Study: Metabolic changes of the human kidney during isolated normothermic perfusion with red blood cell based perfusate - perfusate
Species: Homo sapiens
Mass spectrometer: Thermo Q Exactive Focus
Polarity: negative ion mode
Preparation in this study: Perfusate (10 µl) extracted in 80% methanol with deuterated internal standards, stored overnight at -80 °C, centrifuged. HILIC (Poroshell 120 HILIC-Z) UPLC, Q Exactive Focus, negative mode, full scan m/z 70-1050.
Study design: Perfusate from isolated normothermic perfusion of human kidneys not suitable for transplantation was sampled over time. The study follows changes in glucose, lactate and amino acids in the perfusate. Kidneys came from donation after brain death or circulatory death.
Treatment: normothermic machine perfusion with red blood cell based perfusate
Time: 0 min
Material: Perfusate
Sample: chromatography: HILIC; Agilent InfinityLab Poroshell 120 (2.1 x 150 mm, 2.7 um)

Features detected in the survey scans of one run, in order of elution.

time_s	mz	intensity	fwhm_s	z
1339	125.900	2.9e4	10	-
1341	87.045	7.0e4	175	-
1341	96.986	7.3e4	147	-
1342	96.977	1.2e5	3	-
1344	275.935	3.4e4	116	-
1344	178.963	3.1e4	137	-
1345	148.096	8.5e4	128	-
1345	146.025	5.9e4	148	-
1349	180.078	4.2e4	121	-
1349	339.199	4.6e4	138	-
1349	123.022	3.1e4	39	-
1350	285.271	2.9e4	86	-
1350	322.055	1.6e5	152	-
1350	96.977	1.1e5	2	-
1352	96.977	1.2e5	7	-
1354	214.135	2.5e5	185	-
1354	76.970	1.2e5	30	-
1354	198.954	6.1e4	135	-
1354	298.913	3.0e4	78	-
1354	160.935	4.0e4	60	-
1357	228.205	3.1e4	109	-
1357	394.867	3.0e4	72	-
1358	172.088	9.2e4	168	-
1359	137.892	2.9e4	99	-
1359	96.977	1.1e5	7	-
1359	140.986	4.7e4	9	-
1359	125.900	3.0e4	6	-
1360	114.934	1.1e5	254	-
1361	276.931	1.1e5	116	-
1361	119.061	6.4e4	130	-
1361	248.973	2.4e5	187	-
1361	349.074	2.0e5	125	-
1361	205.159	1.7e5	178	-
1361	123.989	7.2e4	210	-
1361	194.856	4.2e4	106	-
1361	215.138	4.0e4	115	-
1362	158.956	7.6e4	126	-
1362	164.091	4.2e4	118	-
1362	134.865	9.2e4	119	-
1362	161.108	8.6e4	138	-
